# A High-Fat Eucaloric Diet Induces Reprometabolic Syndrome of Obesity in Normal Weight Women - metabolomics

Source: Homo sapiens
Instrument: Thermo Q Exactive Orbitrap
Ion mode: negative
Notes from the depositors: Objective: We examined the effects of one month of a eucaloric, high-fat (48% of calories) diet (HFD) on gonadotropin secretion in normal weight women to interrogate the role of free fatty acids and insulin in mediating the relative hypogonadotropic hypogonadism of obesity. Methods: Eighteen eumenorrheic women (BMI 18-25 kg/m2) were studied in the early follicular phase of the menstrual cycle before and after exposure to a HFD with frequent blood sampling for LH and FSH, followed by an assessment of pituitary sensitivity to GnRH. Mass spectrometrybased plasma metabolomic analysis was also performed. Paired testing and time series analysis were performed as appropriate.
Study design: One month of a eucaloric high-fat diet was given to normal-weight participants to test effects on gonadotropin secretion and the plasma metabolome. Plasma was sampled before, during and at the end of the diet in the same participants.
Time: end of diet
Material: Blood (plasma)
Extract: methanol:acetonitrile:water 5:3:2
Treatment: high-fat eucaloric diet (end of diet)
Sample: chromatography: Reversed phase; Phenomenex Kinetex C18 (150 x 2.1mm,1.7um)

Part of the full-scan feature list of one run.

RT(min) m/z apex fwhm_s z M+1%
0.60 152.886 1.3e5 1 - -
0.60 323.963 1.2e5 2 - -
0.60 74.960 1.2e5 2 - -
0.60 96.985 1.2e5 1 - -
0.60 121.039 1.2e5 4 - -
0.60 99.006 9.6e4 5 - -
0.60 383.987 9.0e4 1 - -
0.60 115.919 9.0e4 3 - -
0.60 144.065 8.8e4 1 - -
0.60 84.989 8.6e4 2 - -
0.60 127.039 8.6e4 2 - -
0.60 161.893 8.1e4 49 - -
0.60 127.014 8.1e4 4 - -
0.60 164.895 7.9e4 51 - -
0.60 158.892 6.8e4 6 - -
0.60 151.007 6.7e4 3 - -
0.60 113.071 6.1e4 2 - -
0.60 140.034 5.8e4 1 - -
0.60 104.024 5.1e4 2 - -
0.60 383.967 1.1e5 3 - -
0.60 100.984 6.7e4 2 - -
0.61 172.957 3.7e5 2 - -
0.61 194.905 2.2e5 3 - -
0.61 260.999 1.0e5 2 - -
0.61 150.022 6.0e4 1 - -
0.61 195.905 3.7e4 2 - -
0.62 330.016 9.6e4 6 - -
0.62 244.998 6.2e4 2 - -
0.62 403.926 3.5e4 2 - -
0.62 240.871 3.4e4 2 - -
0.62 230.992 3.3e4 2 - -
0.62 71.012 4.1e5 1 - -
0.62 121.028 3.4e5 4 - -
0.62 181.965 1.3e5 1 - -
0.62 411.005 1.1e5 1 - -
0.62 274.141 5.2e4 2 - -
0.63 203.020 2.4e5 2 - -
0.63 167.043 2.4e5 6 - -
0.63 243.039 1.3e5 1 - -
0.63 292.059 1.3e5 2 - -
0.63 249.022 1.1e5 1 - -
0.63 79.956 8.4e4 2 - -
0.63 205.017 7.7e4 2 - -
0.63 214.048 4.4e4 2 - -
0.63 148.061 3.5e4 2 - -
0.63 122.974 2.1e4 2 - -
0.64 304.071 3.4e5 2 - -
0.64 125.006 4.9e4 1 - -
0.64 265.021 4.3e4 3 - -
0.64 75.007 3.9e5 1 - -
0.64 85.003 3.3e5 3 - -
0.64 432.059 3.1e5 2 1 16
0.64 323.110 2.7e5 2 - -
0.64 313.113 2.6e5 2 - -
0.64 146.058 1.8e5 2 - -
0.64 310.115 1.7e5 2 - -
0.64 120.011 1.4e5 2 - -
0.64 213.049 1.0e5 3 - -
0.64 300.076 9.2e4 2 - -
0.64 132.065 9.2e4 2 - -
0.64 219.081 7.2e4 2 - -
0.64 342.140 6.8e4 2 - -
0.64 347.108 5.4e4 3 - -
0.64 344.075 5.0e4 1 - -
0.64 320.158 4.3e4 1 - -
0.64 107.034 3.9e4 7 - -
0.64 186.038 3.9e4 5 - -
0.65 309.120 3.7e5 2 - -
0.65 278.982 3.6e5 3 1 11
0.65 466.053 3.6e5 2 1 17
0.65 159.029 3.5e5 2 - -
0.65 175.024 3.0e5 2 - -
0.65 125.023 2.9e5 2 - -
0.65 117.018 2.7e5 2 - -
0.65 95.012 2.3e5 2 - -
0.65 269.088 2.3e5 2 - -
0.65 213.017 2.0e5 2 - -
0.65 193.035 2.0e5 2 - -
0.65 204.981 1.7e5 2 - -
0.65 237.061 1.4e5 1 - -
0.65 99.007 1.2e5 3 - -
0.65 357.104 1.2e5 2 - -
0.65 247.023 1.2e5 2 - -
0.65 299.098 1.1e5 2 - -
0.65 83.012 1.0e5 3 - -
0.65 141.018 1.0e5 2 - -
0.65 254.044 9.3e4 1 - -
0.65 222.062 9.3e4 2 - -
0.65 307.115 9.1e4 2 - -
0.65 218.067 7.4e4 1 - -
0.65 97.028 7.3e4 2 - -
0.65 99.044 6.9e4 4 - -
0.65 296.099 6.8e4 2 - -
0.65 271.068 6.4e4 2 - -
0.65 116.045 6.4e4 1 - -
0.65 139.983 6.2e4 1 - -
0.65 461.086 6.0e4 2 - -
0.65 226.057 5.6e4 2 - -
0.65 296.992 5.4e4 2 - -
0.65 355.136 5.4e4 2 - -
0.65 434.107 5.2e4 2 - -
0.65 296.110 5.1e4 1 - -
0.65 200.053 4.9e4 3 - -
0.65 217.048 4.6e4 2 - -
0.65 341.109 4.4e4 2 - -
0.65 253.057 3.4e4 1 - -
0.65 272.087 3.4e4 2 - -
0.65 164.038 3.2e4 5 - -
0.65 210.065 3.1e4 2 - -
0.65 170.043 3.0e4 2 - -
0.65 272.066 3.0e4 2 - -
0.65 151.060 1.1e5 2 - -
0.65 157.036 6.8e4 2 - -
0.65 261.059 6.3e4 4 - -
0.65 282.120 4.3e4 2 - -
0.65 156.027 3.6e4 2 - -
0.65 395.097 3.3e4 2 - -
0.66 102.055 1.8e5 2 - -
0.66 306.168 9.4e4 2 - -
0.66 162.076 3.9e4 4 - -
0.66 255.072 3.2e4 2 - -
0.66 206.103 4.0e5 2 - -
0.66 367.106 3.8e5 2 1 11
0.66 196.074 1.2e5 2 - -
0.66 340.162 1.1e5 1 - -
0.66 142.050 1.0e5 2 - -
0.66 222.098 9.1e4 2 - -
0.66 366.109 8.9e4 2 - -
0.66 188.002 8.8e4 1 - -
0.66 381.102 8.4e4 3 - -
0.66 109.028 5.7e4 1 - -
0.66 227.104 4.0e4 2 - -
0.66 242.052 3.8e4 3 - -
0.66 321.081 3.7e4 4 - -
0.66 144.029 3.4e4 5 - -
0.66 247.044 2.8e4 2 - -
0.67 199.037 2.3e5 1 - -
0.67 151.025 1.9e5 1 - -
0.67 92.973 2.6e4 9 - -
0.67 144.915 2.5e4 5 - -
0.67 197.067 3.3e5 1 1 16
0.67 263.104 3.3e5 1 - -
0.67 186.113 2.6e5 1 - -
0.67 279.039 2.0e5 2 - -
0.67 157.086 1.8e5 2 - -
0.67 328.108 1.7e5 1 - -
0.67 143.070 1.7e5 2 - -
0.67 245.078 1.5e5 1 - -
0.67 159.102 1.4e5 1 - -
0.67 202.048 1.1e5 1 - -
0.67 134.027 9.8e4 1 - -
0.67 198.075 9.6e4 1 - -
0.67 137.023 9.3e4 1 - -
0.67 184.058 8.1e4 1 - -
0.67 238.025 8.0e4 1 - -
0.67 150.039 7.5e4 1 - -
0.67 334.126 7.3e4 2 - -
0.67 117.067 7.1e4 2 - -
0.67 145.086 6.4e4 1 - -
0.67 221.067 6.2e4 1 - -
0.67 467.064 5.6e4 1 - -
0.67 144.066 5.2e4 2 - -
0.67 155.070 3.9e4 2 - -
0.67 165.019 3.9e4 2 - -
0.67 248.054 3.8e4 2 - -
0.67 153.030 3.8e4 3 - -
0.67 276.055 3.5e4 2 - -
0.68 85.039 2.0e5 7 - -
0.68 310.151 1.9e5 2 - -
0.68 171.102 1.4e5 2 - -
0.68 160.061 6.4e4 7 - -
0.68 105.044 6.2e4 6 - -
0.68 235.974 5.2e4 47 - -
0.68 131.943 5.0e4 3 - -
0.68 169.086 4.4e4 2 - -
0.68 118.898 4.1e4 7 - -
0.68 169.017 3.3e4 2 - -
0.68 463.094 3.2e4 2 - -
0.68 67.029 2.9e4 4 - -
0.68 546.040 2.7e4 3 - -
0.68 127.075 2.5e4 3 - -
0.69 100.932 3.4e5 3 - -
0.69 346.011 2.2e5 5 - -
0.69 143.915 2.1e5 5 - -
0.69 381.978 1.9e5 6 1 15
0.69 283.994 1.8e5 6 - -
0.69 304.000 1.7e5 7 - -
0.69 321.966 1.4e5 3 - -
0.69 153.016 1.4e5 4 - -
0.69 132.899 1.2e5 8 - -
0.69 150.889 1.2e5 7 - -
0.69 285.003 1.1e5 4 1 24
0.69 201.038 1.0e5 4 - -
0.69 116.971 9.6e4 3 - -
0.69 160.935 9.3e4 5 - -
0.69 171.048 8.3e4 3 - -
0.69 98.965 8.0e4 5 - -
0.69 283.030 6.8e4 3 - -
0.69 92.927 6.8e4 4 - -
0.69 201.025 6.3e4 7 - -
0.69 121.030 5.9e4 3 - -
0.69 221.122 5.8e4 4 - -
0.69 234.976 5.7e4 46 - -
0.69 205.052 5.1e4 3 - -
0.69 142.995 5.1e4 4 - -
0.69 152.886 4.6e4 6 - -
0.69 156.022 4.5e4 4 - -
0.69 154.927 4.4e4 6 - -
0.69 149.060 4.2e4 2 - -
0.69 93.000 4.1e4 3 - -
0.69 125.071 4.0e4 3 - -
0.69 118.968 3.7e4 3 - -
0.69 134.046 3.7e4 2 - -
0.69 176.993 3.6e4 3 - -
0.69 79.029 3.5e4 7 - -
0.69 171.946 3.3e4 5 - -
0.69 139.000 3.3e4 4 - -
0.69 178.972 2.9e4 6 - -
0.69 122.024 2.9e4 10 - -
0.69 342.998 2.8e4 2 - -
0.69 132.945 2.8e4 5 - -
0.69 261.979 2.7e4 2 - -
0.69 162.066 2.7e4 5 - -
0.69 96.055 2.6e4 3 - -
0.69 176.075 2.6e4 4 - -
0.69 128.971 2.5e4 2 - -
0.69 236.971 2.4e4 46 - -
0.69 331.995 9.3e4 5 - -
0.69 241.999 8.1e4 8 - -
0.69 171.498 7.7e4 8 - -
0.69 197.054 4.2e4 7 - -
0.69 237.015 4.1e4 3 - -
0.69 488.035 3.8e4 5 - -
0.69 255.233 2.6e4 4 - -
0.69 159.938 2.5e4 4 - -
0.69 98.955 2.1e4 23 - -
0.70 403.926 6.7e4 4 - -
0.70 161.099 3.9e4 5 - -
0.70 325.982 2.8e4 5 - -
0.70 361.959 2.2e4 3 - -
0.70 183.077 1.8e4 5 - -
0.70 351.998 1.7e4 4 - -
0.71 176.043 7.6e4 8 - -
0.71 323.963 3.7e4 3 - -
0.71 212.020 3.0e4 7 - -
0.71 142.019 2.6e4 4 - -
0.72 108.995 3.7e5 6 - -
0.72 96.976 1.2e5 5 - -
0.72 186.973 4.3e4 5 - -
0.72 129.066 3.8e4 7 - -
0.72 168.077 3.7e4 17 - -
0.72 138.986 3.0e4 4 - -
0.72 81.044 2.6e4 5 - -
0.72 118.950 2.4e4 5 - -
0.72 76.957 2.1e4 5 - -
0.72 144.974 2.0e4 5 - -
0.72 83.032 2.0e4 5 - -
0.72 88.976 1.9e4 2 - -
0.72 110.992 1.7e4 4 - -
0.72 89.013 1.5e4 11 - -
0.73 74.960 5.0e4 8 - -
0.73 198.954 3.2e4 5 - -
0.73 316.890 2.0e4 5 - -
0.73 148.988 5.7e4 5 - -
0.73 116.923 3.3e4 5 - -
0.73 118.941 3.0e4 45 - -
0.73 236.992 1.7e4 11 - -
0.73 144.998 1.6e4 7 - -
0.75 222.976 2.5e4 19 - -
0.75 403.960 1.8e4 7 - -
0.75 152.970 2.1e4 8 - -
0.76 216.853 2.2e5 16 - -
0.76 96.976 1.2e5 9 - -
0.76 174.946 9.0e4 37 - -
0.76 187.009 3.7e4 12 - -
0.76 133.922 2.2e4 13 - -
0.76 200.858 2.1e4 15 - -
0.76 218.852 1.6e4 7 - -
0.77 195.905 2.2e5 26 1 10
0.77 132.922 2.1e5 16 - -
0.77 294.831 8.1e4 15 - -
0.77 192.911 7.1e4 20 - -
0.77 196.902 4.7e4 31 - -
0.77 217.854 4.3e4 16 - -
0.77 214.859 2.5e4 16 - -
0.77 168.910 2.3e4 22 - -
0.77 154.935 2.1e4 27 - -
0.77 210.900 1.9e4 11 - -
0.77 180.965 1.9e4 8 - -
0.77 214.939 1.6e4 12 - -
0.77 174.933 1.6e4 43 - -
0.77 202.987 1.5e4 28 - -
0.82 170.079 2.0e4 7 - -
0.82 130.081 1.5e4 4 - -
0.83 226.075 3.0e4 7 - -
0.84 174.886 3.2e4 28 - -
0.84 295.831 2.1e4 15 - -
0.84 157.005 1.8e4 49 - -
0.85 99.990 2.3e4 7 - -
0.88 461.965 1.5e4 29 - -
0.89 116.923 5.1e4 38 - -
0.89 117.931 1.4e4 37 - -
0.89 186.113 2.1e4 9 - -
0.89 176.883 1.4e4 16 - -
0.92 130.956 4.9e4 26 - -
0.92 212.002 7.4e4 8 - -
0.92 196.885 2.5e4 43 - -
0.92 208.961 2.5e4 16 - -
0.92 161.011 1.8e4 33 - -
0.92 200.910 1.4e4 15 - -
0.92 115.002 1.4e4 21 - -
0.92 158.978 1.4e4 24 - -
0.94 174.055 1.7e4 9 - -
0.95 118.926 2.2e5 24 - -
0.95 116.924 5.5e4 17 - -
0.95 230.916 1.8e4 31 - -
0.96 238.870 3.4e4 45 - -
0.96 236.870 2.0e4 43 - -
0.96 163.952 1.6e4 36 - -
0.97 117.066 5.0e4 37 - -
0.98 116.931 4.2e4 12 - -
0.98 153.018 2.2e4 5 - -
0.98 202.051 1.7e4 3 - -
1.00 159.040 1.9e4 39 - -
1.01 131.035 1.8e4 11 - -
1.02 83.026 1.4e4 3 - -
1.03 188.971 1.4e4 20 - -
1.04 180.041 2.0e4 42 - -
1.05 131.035 1.5e4 3 - -
1.06 165.041 4.1e4 15 - -
1.06 153.030 3.2e4 46 - -
1.06 203.002 3.0e4 12 - -
1.06 234.920 2.5e4 35 - -
1.06 140.034 1.7e4 47 - -
1.06 94.040 1.7e4 38 - -
1.06 192.077 1.4e4 23 - -
1.08 114.030 2.7e4 45 - -
1.08 113.071 2.6e4 15 - -
1.08 116.961 2.4e4 25 - -
1.08 131.035 1.8e4 3 - -
1.08 159.067 1.5e4 34 - -
1.08 184.072 1.4e4 40 - -
1.09 126.018 3.8e4 40 - -
1.09 221.958 3.2e4 46 - -
1.09 197.903 2.3e4 36 - -
1.09 162.030 1.6e4 39 - -
1.09 205.073 1.4e4 28 - -
1.09 173.046 1.5e4 33 - -
1.09 189.078 1.4e4 27 - -
1.10 156.943 1.9e4 38 - -
1.10 196.905 1.8e4 34 - -
1.11 118.926 2.3e5 6 - -
1.11 147.044 2.3e4 11 - -
1.11 136.936 1.5e4 39 - -
1.11 190.928 1.4e4 19 - -
1.12 116.924 5.3e4 5 - -
1.12 232.059 2.3e4 13 - -
1.12 149.035 2.0e4 24 - -
1.12 93.027 1.9e4 41 - -
1.12 92.032 1.6e4 30 - -
1.12 131.035 1.7e4 7 - -
1.13 100.998 1.7e5 3 - -
1.13 124.014 4.1e4 29 - -
1.13 99.990 3.2e4 3 - -
1.13 90.008 2.9e4 19 - -
1.13 109.003 2.9e4 38 - -
1.13 94.003 2.8e4 40 - -
1.13 66.008 2.8e4 35 - -
1.13 142.982 2.6e4 46 - -
1.13 160.938 2.1e4 44 - -
1.13 206.944 1.6e4 36 - -
1.13 118.003 1.5e4 3 - -
1.13 147.030 1.5e4 15 - -
1.14 232.979 8.1e4 41 - -
1.14 141.029 6.9e4 40 - -
1.14 240.871 4.8e4 46 - -
1.14 170.056 3.1e4 38 - -
1.14 107.043 2.8e4 34 - -
1.14 130.013 2.4e4 38 - -
1.14 136.014 2.2e4 29 - -
1.14 84.021 2.2e4 38 - -
1.14 260.060 2.1e4 13 - -
1.14 171.040 2.0e4 25 - -
1.14 207.942 1.9e4 39 - -
1.14 108.027 1.5e4 32 - -
1.14 132.019 1.5e4 29 - -
1.14 177.041 1.4e4 37 - -
1.14 214.072 1.4e4 13 - -
1.15 167.057 1.4e4 37 - -
1.16 204.063 2.0e4 12 - -
1.18 118.926 2.0e5 2 - -
1.18 310.903 2.7e4 35 - -
1.18 116.933 2.4e4 40 - -
1.18 83.026 1.7e4 9 - -
1.18 345.002 1.4e4 4 - -
1.19 188.010 4.0e4 15 - -
1.19 123.030 1.6e4 38 - -
1.20 80.000 1.6e4 19 - -
1.21 99.027 2.5e4 54 - -
1.21 83.021 1.6e4 27 - -
